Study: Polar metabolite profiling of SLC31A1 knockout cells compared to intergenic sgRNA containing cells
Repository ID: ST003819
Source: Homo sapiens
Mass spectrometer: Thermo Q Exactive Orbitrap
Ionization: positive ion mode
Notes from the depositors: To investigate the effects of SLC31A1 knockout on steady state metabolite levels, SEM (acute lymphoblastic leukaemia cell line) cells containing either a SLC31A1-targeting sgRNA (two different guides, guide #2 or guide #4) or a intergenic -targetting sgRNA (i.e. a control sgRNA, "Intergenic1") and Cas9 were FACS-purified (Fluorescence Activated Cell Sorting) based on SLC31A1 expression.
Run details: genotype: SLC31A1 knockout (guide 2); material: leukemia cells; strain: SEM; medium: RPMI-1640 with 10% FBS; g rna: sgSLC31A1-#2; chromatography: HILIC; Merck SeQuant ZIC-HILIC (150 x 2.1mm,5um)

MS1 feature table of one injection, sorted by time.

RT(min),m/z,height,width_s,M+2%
1.64,822.633,5.7e5,22,-
1.64,764.520,5.4e5,17,-
1.64,277.179,5.3e5,39,-
1.64,336.326,5.2e5,18,-
1.64,878.566,4.2e5,14,-
1.64,779.539,3.5e5,13,-
1.64,890.659,3.5e5,12,-
1.64,733.588,3.5e5,17,-
1.64,262.143,3.2e5,10,-
1.64,539.523,2.8e5,13,-
1.64,692.521,2.8e5,11,-
1.64,765.559,2.8e5,8,-
1.64,87.063,2.7e5,13,-
1.66,149.011,1.1e6,5,-
1.66,793.591,1.0e6,17,-
1.66,797.585,8.0e5,20,-
1.66,805.554,5.7e5,14,-
1.66,369.351,5.6e5,8,-
1.66,712.525,5.5e5,16,-
1.66,754.566,5.4e5,28,-
1.66,779.575,4.8e5,20,-
1.66,678.504,4.4e5,14,-
1.66,865.648,3.6e5,16,-
1.68,720.586,1.1e6,22,-
1.68,322.245,7.3e5,14,-
1.68,861.617,6.7e5,15,-
1.68,787.662,5.8e5,25,-
1.68,221.117,5.7e5,16,-
1.68,208.178,5.6e5,22,-
1.68,87.398,5.5e5,20,-
1.68,811.665,5.4e5,22,-
1.68,81.505,5.3e5,6,-
1.68,716.521,4.7e5,18,-
1.68,738.541,4.3e5,17,-
1.68,365.135,4.2e5,29,-
1.68,825.616,3.6e5,17,-
1.68,84.731,2.9e5,16,-
1.68,184.070,2.5e5,13,-
1.68,82.727,2.2e5,13,-
1.69,745.592,1.1e6,18,-
1.69,675.541,9.2e5,18,-
1.69,780.587,8.7e5,22,-
1.69,78.174,7.8e5,20,-
1.69,313.321,7.0e5,18,-
1.69,149.041,6.7e5,7,-
1.69,689.557,6.3e5,15,-
1.69,692.556,6.2e5,22,-
1.69,771.605,6.1e5,15,-
1.69,84.618,4.2e5,25,-
1.69,691.545,4.2e5,16,-
1.69,377.178,3.9e5,7,-
1.69,89.840,3.6e5,21,-
1.69,764.556,3.4e5,21,-
1.69,78.503,3.0e5,13,-
1.69,816.701,2.9e5,22,-
1.69,90.290,2.5e5,20,-
1.71,425.010,1.1e6,11,-
1.71,84.507,1.1e6,21,-
1.71,476.004,1.0e6,13,-
1.71,235.169,1.0e6,24,-
1.71,466.175,8.9e5,16,-
1.71,774.633,8.8e5,21,-
1.71,823.637,4.1e5,16,-
1.71,251.164,3.9e5,23,-
1.71,205.086,3.9e5,11,-
1.71,86.066,2.0e5,17,-
1.73,163.082,1.0e6,19,-
1.73,329.005,8.5e5,17,-
1.73,731.604,8.0e5,23,-
1.73,502.040,7.9e5,10,-
1.73,449.148,7.1e5,14,-
1.73,664.526,6.9e5,21,-
1.73,721.591,6.4e5,18,-
1.73,149.047,6.1e5,19,-
1.73,149.076,6.0e5,10,-
1.73,777.557,5.2e5,22,-
1.73,345.205,3.9e5,16,-
1.73,729.589,3.9e5,14,-
1.73,866.657,3.5e5,14,-
1.73,731.573,3.0e5,20,-
1.75,438.971,1.0e6,9,-
1.75,866.038,8.5e5,9,-
1.75,717.589,8.1e5,20,-
1.75,275.112,6.4e5,13,-
1.75,189.164,6.3e5,18,-
1.75,525.374,5.7e5,19,-
1.75,148.052,5.2e5,17,-
1.75,388.211,4.5e5,22,-
1.75,359.148,4.4e5,30,-
1.75,297.242,3.9e5,18,-
1.75,392.254,3.8e5,15,-
1.75,339.216,3.8e5,6,-
1.75,329.211,3.7e5,23,-
1.75,119.062,3.6e5,10,-
1.75,421.317,3.6e5,9,-
1.75,676.545,3.6e5,15,-
1.75,482.404,2.9e5,11,-
1.77,282.206,1.1e6,19,-
1.77,215.143,7.5e5,15,-
1.77,150.057,6.2e5,13,-
1.77,870.993,5.4e5,9,-
1.77,277.216,5.0e5,17,-
1.77,163.019,4.7e5,19,-
1.77,107.085,4.0e5,24,-
1.77,291.231,3.7e5,8,-
1.77,78.779,3.6e5,16,-
1.77,331.002,3.4e5,11,-
1.77,291.253,3.0e5,7,-
1.77,505.981,2.6e5,7,-
1.77,84.732,2.2e5,11,-
1.79,267.195,1.1e6,19,-
1.79,446.992,1.1e6,9,-
1.79,187.148,7.1e5,21,-
1.79,171.138,6.6e5,15,-
1.79,775.637,5.7e5,16,-
1.79,243.183,3.9e5,11,-
1.79,78.173,3.3e5,14,-
1.79,285.184,3.3e5,20,-
1.79,150.014,2.8e5,15,-
1.81,118.067,1.0e6,11,-
1.81,327.008,9.3e5,17,-
1.81,378.968,8.4e5,11,-
1.81,106.013,8.2e5,10,-
1.81,306.125,7.5e5,10,-
1.81,163.069,7.5e5,13,-
1.81,209.060,7.3e5,13,-
1.81,237.112,7.2e5,8,-
1.81,316.211,7.1e5,11,-
1.81,131.107,5.8e5,14,-
1.81,258.149,5.5e5,15,-
1.81,177.091,5.3e5,15,-
1.81,73.065,5.1e5,29,-
1.81,279.231,5.0e5,22,-
1.81,749.582,4.8e5,26,-
1.81,337.237,4.4e5,13,-
1.81,291.195,4.4e5,18,-
1.81,732.582,4.3e5,17,-
1.81,338.268,4.2e5,15,-
1.81,321.205,3.5e5,16,-
1.81,191.179,3.5e5,25,-
1.81,323.221,3.0e5,18,-
1.83,335.221,9.7e5,14,-
1.83,815.695,8.6e5,21,-
1.83,247.169,7.2e5,13,-
1.83,522.355,7.0e5,20,-
1.83,209.117,6.8e5,10,-
1.83,78.042,6.1e5,15,-
1.83,162.076,5.9e5,11,-
1.83,730.571,5.4e5,25,-
1.83,309.206,5.0e5,10,-
1.83,309.227,4.7e5,13,-
1.83,275.200,4.7e5,18,-
1.83,266.084,4.6e5,16,-
1.83,295.190,4.1e5,14,-
1.83,351.216,4.1e5,16,-
1.83,163.130,3.7e5,16,-
1.83,133.101,3.5e5,30,-
1.83,211.133,3.2e5,21,-
1.83,395.036,3.0e5,9,-
1.83,402.191,2.8e5,6,-
1.83,208.154,2.7e5,7,-
1.85,263.164,1.1e6,16,-
1.85,158.154,9.5e5,11,-
1.85,163.081,9.4e5,16,-
1.85,219.174,6.8e5,11,-
1.85,293.211,6.7e5,17,-
1.85,295.226,6.3e5,17,-
1.85,776.607,5.9e5,24,-
1.85,530.288,5.1e5,19,-
1.85,115.112,5.0e5,8,-
1.85,98.984,4.8e5,19,-
1.85,292.109,4.5e5,10,-
1.85,314.971,4.4e5,14,-
1.85,119.085,4.4e5,28,-
1.85,261.185,4.3e5,17,-
1.85,193.122,4.2e5,15,-
1.85,217.158,4.1e5,11,-
1.85,293.174,4.1e5,15,-
1.85,305.211,3.8e5,17,-
1.85,231.138,3.7e5,15,-
1.85,211.180,3.7e5,18,-
1.85,123.117,3.5e5,31,-
1.85,336.253,3.4e5,7,-
1.85,123.044,3.4e5,15,-
1.85,842.658,3.3e5,7,-
1.85,83.049,3.1e5,13,-
1.85,289.252,2.9e5,15,-
1.85,388.196,2.8e5,7,-
1.85,145.101,2.7e5,10,-
1.87,287.236,8.4e5,29,-
1.87,249.185,7.0e5,16,-
1.87,266.183,6.6e5,18,-
1.87,285.221,5.6e5,6,-
1.87,255.122,5.2e5,9,-
1.87,121.101,4.9e5,25,-
1.87,181.122,4.9e5,18,-
1.87,346.164,4.8e5,22,-
1.87,424.026,4.8e5,10,-
1.87,175.148,4.4e5,16,-
1.87,418.185,4.1e5,10,-
1.87,269.211,4.0e5,13,-
1.87,135.117,3.6e5,23,-
1.87,817.647,3.4e5,8,-
1.87,219.101,3.1e5,29,-
1.87,256.154,3.1e5,5,-
1.87,135.080,2.3e5,14,-
1.89,496.339,9.8e5,25,-
1.89,117.091,9.6e5,10,-
1.89,209.153,8.6e5,15,-
1.89,501.114,8.0e5,15,-
1.89,278.094,8.0e5,11,-
1.89,549.978,7.2e5,11,-
1.89,192.138,6.5e5,10,-
1.89,353.078,6.4e5,21,-
1.89,225.196,5.2e5,14,-
1.89,289.216,5.2e5,19,-
1.89,87.510,4.6e5,7,-
1.89,287.200,4.0e5,24,-
1.89,207.159,4.0e5,11,-
1.89,195.138,4.0e5,20,-
1.89,283.190,3.8e5,10,-
1.89,225.148,3.5e5,11,-
1.89,289.179,2.5e5,9,-
1.90,276.159,6.7e5,14,-
1.90,255.159,6.2e5,9,-
1.90,211.169,4.6e5,18,-
1.90,254.211,4.2e5,9,-
1.90,551.974,3.6e5,8,-
1.90,153.091,3.2e5,15,-
1.90,221.153,2.9e5,17,-
1.92,193.159,4.4e5,18,-
1.92,271.205,4.3e5,16,-
1.92,113.060,4.1e5,13,-
1.92,191.143,3.7e5,8,-
1.92,272.222,3.7e5,5,-
1.92,181.086,3.6e5,17,-
1.92,246.068,3.4e5,6,-
1.92,173.081,3.1e5,9,-
1.92,239.164,2.3e5,7,-
1.94,299.200,9.8e5,16,-
1.94,228.123,5.7e5,10,-
1.94,357.133,5.2e5,17,-
1.94,487.099,4.9e5,18,-
1.94,151.112,3.2e5,15,-
1.94,279.195,2.9e5,11,-
1.94,331.154,2.8e5,10,-
1.94,139.075,2.7e5,12,-
1.94,170.096,2.2e5,39,-
1.94,227.128,2.1e5,10,-
1.94,163.111,2.1e5,8,-
1.96,163.132,1.1e6,8,-
1.96,233.080,8.7e5,15,-
1.96,220.133,4.8e5,13,-
1.96,333.205,4.7e5,29,-
1.96,91.054,4.5e5,6,-
1.96,109.101,4.3e5,50,-
1.96,321.019,4.0e5,8,-
1.96,169.086,3.7e5,13,-
1.96,286.201,3.4e5,15,-
1.96,349.200,3.2e5,16,-
1.96,311.221,2.9e5,14,-
1.96,302.211,2.7e5,9,-
1.96,179.107,2.6e5,15,-
1.98,170.117,1.1e6,13,-
1.98,114.037,8.0e5,10,-
1.98,392.170,7.2e5,10,-
1.98,352.132,6.5e5,8,-
1.98,123.080,6.5e5,25,-
1.98,241.170,4.5e5,14,-
1.98,117.055,4.1e5,6,-
1.98,122.071,2.9e5,12,-
1.98,307.190,2.8e5,10,-
1.98,347.015,2.8e5,6,-
1.98,327.141,2.6e5,8,-
1.98,141.091,2.1e5,22,-
2.00,274.201,1.1e6,10,-
2.00,252.060,5.2e5,8,-
2.00,307.110,4.3e5,7,-
2.00,242.175,4.3e5,15,-
2.00,373.061,4.3e5,8,-
2.00,177.127,3.8e5,12,-
2.00,214.180,3.5e5,28,-
2.00,139.112,2.9e5,22,-
2.00,115.075,2.7e5,15,-
2.00,369.351,2.3e5,22,-
2.00,348.274,2.2e5,5,-
2.02,216.196,7.5e5,12,-
2.02,137.060,7.0e5,27,-
2.02,183.102,6.3e5,9,-
2.02,155.106,5.8e5,30,-
2.02,237.169,5.7e5,7,-
2.02,438.168,5.3e5,10,-
2.02,189.069,3.2e5,8,-
2.02,189.091,2.6e5,14,-
2.02,227.164,2.6e5,10,-
2.02,208.112,2.3e5,10,-
2.02,164.107,2.3e5,7,-
2.02,300.289,2.1e5,25,-
2.02,346.156,1.7e5,10,-
2.02,95.085,1.6e5,10,-
2.04,473.083,8.6e5,14,-
2.04,331.190,8.0e5,13,-
2.04,432.279,6.0e5,9,-
2.04,476.306,3.7e5,7,-
2.04,341.138,3.5e5,23,-
2.04,230.117,3.3e5,8,-
2.04,149.117,2.8e5,7,-
2.04,168.138,2.6e5,103,-
2.04,413.189,2.2e5,12,-
2.04,150.091,1.6e5,9,-
2.04,367.209,1.6e5,13,-
2.06,375.143,3.8e5,14,-
2.06,179.127,2.6e5,16,-
2.06,433.330,2.3e5,19,-
2.06,341.998,2.3e5,9,-
2.06,175.075,2.3e5,14,-
2.06,166.123,2.1e5,16,-
2.06,186.049,2.1e5,7,-
2.08,184.052,7.1e5,9,-
2.08,309.126,6.2e5,8,-
2.08,163.148,5.4e5,9,-
2.08,343.295,4.3e5,15,-
2.08,181.159,4.1e5,9,-
2.08,254.087,3.6e5,5,-
2.08,228.159,2.8e5,9,-
2.08,243.206,2.4e5,8,-
2.10,193.143,9.2e5,7,-
2.10,388.253,7.4e5,9,-
2.10,208.170,5.6e5,9,-
2.10,266.172,5.2e5,7,-
2.10,180.102,3.2e5,19,-
2.10,219.050,2.6e5,7,-
2.10,173.132,2.2e5,14,-
2.10,275.164,2.0e5,7,-
2.12,344.227,1.1e6,8,-
2.12,327.201,4.0e5,9,-
2.12,122.096,3.2e5,8,-
2.12,413.021,3.1e5,9,-
2.12,491.040,2.8e5,9,-
2.12,399.173,2.0e5,7,-
2.12,179.070,1.9e5,20,-
2.12,158.096,1.9e5,9,-
2.12,138.055,1.8e5,5,-
2.12,104.107,1.6e5,58,-
2.14,165.031,7.1e5,7,-
2.14,395.995,5.3e5,9,-
2.14,89.060,3.7e5,7,-
2.14,297.184,2.5e5,8,-
2.14,327.982,2.1e5,6,-
2.14,142.123,2.1e5,23,-
2.14,842.659,1.3e5,26,-
2.15,130.086,3.7e5,20,-
2.15,198.112,1.8e5,88,-
2.17,251.175,3.5e5,9,-
2.17,190.119,3.3e5,10,-
2.17,152.107,2.7e5,24,-
2.17,208.133,2.5e5,6,-
2.17,231.109,2.1e5,7,-
2.17,200.128,1.7e5,10,-
2.17,177.091,1.6e5,6,-
2.17,199.180,1.5e5,99,-
2.19,283.175,1.1e6,7,-
2.19,300.201,1.1e6,7,-
2.19,230.175,9.2e5,7,-
2.19,299.076,5.2e5,6,-
2.19,233.124,3.5e5,10,-
2.19,166.159,3.0e5,7,-
2.19,185.117,2.0e5,16,-
2.19,272.116,1.8e5,5,-
2.19,218.066,1.8e5,5,-
2.19,317.157,1.7e5,5,-
2.21,516.008,8.1e5,8,40
2.21,400.243,3.0e5,148,-
2.21,184.170,2.8e5,8,-
2.21,485.083,2.7e5,8,-
2.21,277.199,2.3e5,99,-
2.21,309.206,2.1e5,14,-
2.21,261.121,2.1e5,24,-
2.21,161.092,2.1e5,6,-
2.21,443.197,2.0e5,10,-
2.21,199.083,1.8e5,14,-
2.21,241.104,1.8e5,13,-
2.21,263.081,1.6e5,20,-
2.21,168.102,1.6e5,24,-
2.21,156.102,1.6e5,17,-
2.21,149.096,1.5e5,13,-
2.21,183.077,1.1e5,7,-
2.23,451.062,6.2e5,8,-
2.23,332.331,3.2e5,42,-
2.23,169.072,3.0e5,25,-
2.23,151.087,2.9e5,9,-
2.23,430.215,2.7e5,9,-
2.23,274.151,2.5e5,20,-
2.23,156.081,2.5e5,10,-
2.23,253.104,2.3e5,13,-
2.23,473.221,2.2e5,14,-
2.23,136.076,2.0e5,17,-
2.23,285.130,1.9e5,15,-
2.23,304.110,1.7e5,6,-
2.23,293.174,1.7e5,17,-
